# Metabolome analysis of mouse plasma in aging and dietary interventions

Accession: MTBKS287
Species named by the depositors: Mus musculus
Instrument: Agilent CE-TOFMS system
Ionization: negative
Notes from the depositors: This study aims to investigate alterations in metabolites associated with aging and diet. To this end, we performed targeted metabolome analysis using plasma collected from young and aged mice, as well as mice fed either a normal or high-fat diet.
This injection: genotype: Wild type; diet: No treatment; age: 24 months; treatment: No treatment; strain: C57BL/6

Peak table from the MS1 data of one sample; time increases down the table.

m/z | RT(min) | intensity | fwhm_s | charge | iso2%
118.136 | 13.93 | 2.0e3 | 6 | - | -
58.768 | 13.94 | 4.1e3 | 7 | - | -
77.994 | 13.94 | 3.6e3 | 405 | - | -
58.688 | 13.95 | 4.2e3 | 3 | - | -
57.036 | 13.95 | 2.1e3 | 3 | - | -
118.471 | 13.95 | 1.9e3 | 4 | - | -
121.780 | 13.95 | 1.5e3 | 5 | - | -
59.843 | 13.96 | 9.0e3 | 5 | - | -
60.117 | 13.96 | 8.6e3 | 11 | - | -
73.029 | 13.96 | 3.7e3 | 3 | - | -
101.026 | 13.96 | 2.3e3 | 6 | - | -
106.022 | 13.96 | 1.8e3 | 30 | - | -
187.040 | 13.99 | 7.8e3 | 12 | - | -
89.239 | 13.99 | 4.0e3 | 5 | - | -
135.033 | 13.99 | 2.8e3 | 5 | - | -
119.938 | 14.01 | 6.8e3 | 5 | - | -
710.051 | 14.01 | 5.1e3 | 15 | - | -
91.028 | 14.01 | 3.3e3 | 5 | - | -
89.322 | 14.01 | 3.1e3 | 13 | - | -
60.873 | 14.02 | 2.7e3 | 7 | - | -
181.064 | 14.02 | 1.7e3 | 5 | - | -
60.122 | 14.04 | 8.6e3 | 7 | - | -
186.041 | 14.04 | 2.2e3 | 6 | - | -
85.029 | 14.04 | 1.7e3 | 12 | - | -
144.997 | 14.05 | 1.9e3 | 15 | - | -
118.934 | 14.05 | 1.7e3 | 9 | - | -
118.073 | 14.06 | 1.9e3 | 4 | - | -
122.036 | 14.07 | 2.8e3 | 11 | - | -
119.657 | 14.08 | 1.3e4 | 5 | - | -
119.721 | 14.08 | 1.1e4 | 7 | - | -
91.031 | 14.08 | 2.7e3 | 3 | - | -
59.910 | 14.11 | 8.0e3 | 4 | - | -
92.148 | 14.12 | 8.7e3 | 5 | - | -
121.266 | 14.12 | 2.2e3 | 9 | - | -
61.327 | 14.13 | 2.0e3 | 4 | - | -
59.980 | 14.15 | 1.4e4 | 4 | - | -
120.646 | 14.15 | 3.3e3 | 3 | - | -
60.846 | 14.17 | 2.8e3 | 7 | - | -
61.583 | 14.17 | 1.8e3 | 5 | - | -
92.214 | 14.18 | 3.8e3 | 8 | - | -
60.605 | 14.18 | 3.5e3 | 4 | - | -
60.955 | 14.18 | 2.5e3 | 5 | - | -
92.437 | 14.18 | 2.2e3 | 9 | - | -
120.244 | 14.19 | 5.9e3 | 5 | - | -
92.242 | 14.19 | 3.4e3 | 6 | - | -
120.896 | 14.19 | 2.7e3 | 6 | - | -
75.980 | 14.19 | 2.3e3 | 223 | - | -
61.764 | 14.19 | 1.6e3 | 5 | - | -
60.113 | 14.21 | 8.6e3 | 5 | - | -
61.282 | 14.21 | 2.0e3 | 5 | - | -
118.909 | 14.21 | 1.7e3 | 6 | - | -
124.036 | 14.23 | 1.9e3 | 7 | - | -
144.992 | 14.23 | 1.8e3 | 12 | - | -
180.083 | 14.23 | 1.5e3 | 3 | - | -
59.955 | 14.24 | 7.6e3 | 9 | - | -
58.723 | 14.24 | 4.0e3 | 7 | - | -
118.782 | 14.24 | 1.7e3 | 3 | - | -
61.848 | 14.24 | 1.5e3 | 8 | - | -
118.137 | 14.26 | 2.2e3 | 9 | - | -
118.313 | 14.26 | 2.0e3 | 8 | - | -
61.405 | 14.26 | 1.9e3 | 3 | - | -
92.192 | 14.27 | 4.1e3 | 31 | - | -
60.909 | 14.27 | 2.5e3 | 4 | - | -
106.022 | 14.27 | 2.0e3 | 11 | - | -
118.870 | 14.27 | 1.6e3 | 9 | - | -
58.696 | 14.28 | 4.0e3 | 5 | - | -
118.049 | 14.28 | 2.0e3 | 5 | - | -
118.275 | 14.28 | 2.0e3 | 5 | - | -
60.873 | 14.29 | 2.7e3 | 4 | - | -
121.234 | 14.29 | 2.3e3 | 5 | - | -
121.953 | 14.29 | 1.4e3 | 5 | - | -
118.617 | 14.31 | 1.8e3 | 4 | - | -
61.592 | 14.31 | 1.7e3 | 6 | - | -
59.983 | 14.32 | 1.4e4 | 27 | - | -
92.337 | 14.32 | 2.6e3 | 7 | - | -
92.594 | 14.32 | 1.5e3 | 3 | - | -
61.806 | 14.32 | 1.5e3 | 5 | - | -
58.982 | 14.33 | 4.3e3 | 7 | - | -
682.023 | 14.33 | 1.7e3 | 41 | - | -
61.501 | 14.33 | 1.7e3 | 7 | - | -
60.529 | 14.34 | 4.0e3 | 5 | - | -
61.647 | 14.34 | 1.7e3 | 6 | - | -
60.357 | 14.35 | 5.1e3 | 5 | - | -
92.214 | 14.35 | 3.5e3 | 4 | - | -
106.019 | 14.35 | 1.7e3 | 12 | - | -
61.775 | 14.35 | 1.5e3 | 7 | - | -
92.164 | 14.37 | 4.5e3 | 6 | - | -
60.964 | 14.37 | 2.6e3 | 5 | - | -
61.798 | 14.37 | 1.5e3 | 7 | - | -
61.318 | 14.38 | 2.2e3 | 11 | - | -
94.992 | 14.40 | 1.6e3 | 37 | - | -
92.134 | 14.41 | 8.9e3 | 6 | - | -
121.838 | 14.42 | 1.5e3 | 8 | - | -
61.209 | 14.43 | 2.2e3 | 5 | - | -
61.237 | 14.44 | 2.3e3 | 5 | - | -
61.492 | 14.46 | 1.8e3 | 6 | - | -
118.833 | 14.46 | 1.6e3 | 6 | - | -
120.767 | 14.47 | 3.0e3 | 8 | - | -
118.592 | 14.47 | 1.9e3 | 13 | - | -
118.922 | 14.48 | 1.7e3 | 7 | - | -
150.044 | 14.48 | 1.6e3 | 116 | - | -
60.701 | 14.50 | 3.2e3 | 5 | - | -
61.091 | 14.50 | 3.2e3 | 33 | - | -
58.508 | 14.50 | 2.6e3 | 6 | - | -
120.244 | 14.51 | 5.7e3 | 3 | - | -
118.757 | 14.51 | 1.7e3 | 5 | - | -
120.174 | 14.52 | 7.8e3 | 12 | - | -
60.592 | 14.53 | 3.7e3 | 10 | - | -
92.270 | 14.53 | 3.0e3 | 4 | - | -
60.946 | 14.53 | 2.4e3 | 6 | - | -
61.537 | 14.53 | 1.7e3 | 5 | - | -
60.149 | 14.54 | 7.1e3 | 8 | - | -
59.816 | 14.55 | 9.6e3 | 10 | - | -
60.122 | 14.55 | 8.9e3 | 7 | - | -
58.973 | 14.55 | 4.4e3 | 9 | - | -
118.111 | 14.55 | 2.0e3 | 7 | - | -
118.339 | 14.55 | 2.0e3 | 7 | - | -
92.214 | 14.57 | 3.8e3 | 4 | - | -
60.167 | 14.58 | 7.0e3 | 29 | - | -
120.985 | 14.60 | 2.7e3 | 8 | - | -
60.257 | 14.62 | 6.0e3 | 4 | - | -
61.419 | 14.62 | 1.9e3 | 5 | - | -
137.039 | 14.62 | 1.8e3 | 4 | - | -
120.339 | 14.63 | 5.4e3 | 6 | - | -
124.032 | 14.64 | 1.9e3 | 7 | - | -
119.848 | 14.65 | 8.6e3 | 5 | - | -
58.581 | 14.65 | 3.4e3 | 5 | - | -
61.091 | 14.65 | 3.2e3 | 12 | - | -
61.264 | 14.65 | 2.4e3 | 7 | - | -
118.149 | 14.65 | 2.1e3 | 6 | - | -
92.134 | 14.66 | 9.7e3 | 5 | - | -
120.550 | 14.66 | 3.8e3 | 6 | - | -
118.928 | 14.66 | 1.9e3 | 8 | - | -
118.883 | 14.66 | 1.7e3 | 5 | - | -
60.837 | 14.67 | 2.7e3 | 5 | - | -
124.036 | 14.67 | 1.8e3 | 13 | - | -
58.893 | 14.71 | 4.1e3 | 7 | - | -
120.640 | 14.71 | 3.5e3 | 4 | - | -
59.744 | 14.72 | 1.1e4 | 7 | - | -
119.938 | 14.72 | 7.3e3 | 5 | - | -
92.192 | 14.72 | 4.2e3 | 38 | - | -
92.315 | 14.72 | 2.7e3 | 7 | - | -
61.164 | 14.72 | 2.5e3 | 5 | - | -
666.025 | 14.72 | 1.6e3 | 35 | - | -
115.039 | 14.73 | 2.8e3 | 10 | - | -
77.023 | 14.75 | 1.5e3 | 5 | - | -
60.583 | 14.76 | 3.6e3 | 11 | - | -
60.357 | 14.77 | 4.9e3 | 7 | - | -
123.991 | 14.78 | 2.1e3 | 35 | - | -
121.767 | 14.78 | 1.5e3 | 9 | - | -
60.122 | 14.80 | 8.8e3 | 9 | - | -
60.167 | 14.81 | 6.9e3 | 10 | - | -
58.857 | 14.81 | 4.1e3 | 5 | - | -
61.405 | 14.81 | 1.9e3 | 10 | - | -
92.482 | 14.81 | 1.7e3 | 7 | - | -
120.601 | 14.83 | 3.6e3 | 4 | - | -
137.044 | 14.83 | 1.7e3 | 7 | - | -
92.293 | 14.84 | 3.0e3 | 3 | - | -
61.091 | 14.84 | 3.0e3 | 3 | - | -
121.138 | 14.84 | 2.9e3 | 5 | - | -
121.459 | 14.84 | 1.9e3 | 11 | - | -
61.533 | 14.84 | 1.8e3 | 3 | - | -
92.549 | 14.84 | 1.5e3 | 6 | - | -
60.149 | 14.85 | 7.0e3 | 5 | - | -
121.574 | 14.85 | 1.7e3 | 5 | - | -
58.875 | 14.86 | 4.0e3 | 5 | - | -
120.870 | 14.87 | 2.7e3 | 3 | - | -
61.720 | 14.87 | 1.5e3 | 7 | - | -
61.738 | 14.87 | 1.5e3 | 6 | - | -
124.041 | 14.88 | 2.0e3 | 5 | - | -
118.832 | 14.88 | 1.6e3 | 5 | - | -
60.239 | 14.90 | 5.7e3 | 3 | - | -
91.036 | 14.90 | 1.4e3 | 7 | - | -
60.212 | 14.91 | 6.3e3 | 7 | - | -
61.574 | 14.91 | 1.7e3 | 5 | - | -
60.850 | 14.92 | 2.8e3 | 5 | - | -
118.237 | 14.92 | 2.1e3 | 9 | - | -
682.019 | 14.92 | 1.9e3 | 33 | - | -
60.646 | 14.93 | 3.5e3 | 4 | - | -
134.044 | 14.93 | 2.6e3 | 484 | - | -
118.560 | 14.93 | 2.0e3 | 5 | - | -
137.049 | 14.93 | 1.8e3 | 12 | - | -
123.994 | 14.95 | 1.9e3 | 5 | - | -
155.005 | 14.95 | 1.7e3 | 22 | - | -
60.203 | 14.96 | 6.3e3 | 5 | - | -
60.316 | 14.96 | 5.3e3 | 5 | - | -
121.138 | 14.97 | 2.9e3 | 5 | - | -
60.089 | 14.99 | 1.0e4 | 5 | - | -
60.420 | 14.99 | 4.6e3 | 4 | - | -
61.519 | 14.99 | 1.9e3 | 7 | - | -
119.976 | 15.00 | 6.9e3 | 5 | - | -
60.810 | 15.00 | 3.0e3 | 7 | - | -
124.036 | 15.01 | 2.0e3 | 12 | - | -
123.990 | 15.01 | 1.8e3 | 10 | - | -
121.972 | 15.01 | 1.5e3 | 6 | - | -
60.941 | 15.02 | 2.4e3 | 5 | - | -
60.167 | 15.04 | 7.0e3 | 16 | - | -
60.964 | 15.04 | 2.5e3 | 7 | - | -
96.970 | 15.04 | 1.7e3 | 7 | - | -
73.030 | 15.04 | 1.5e3 | 52 | - | -
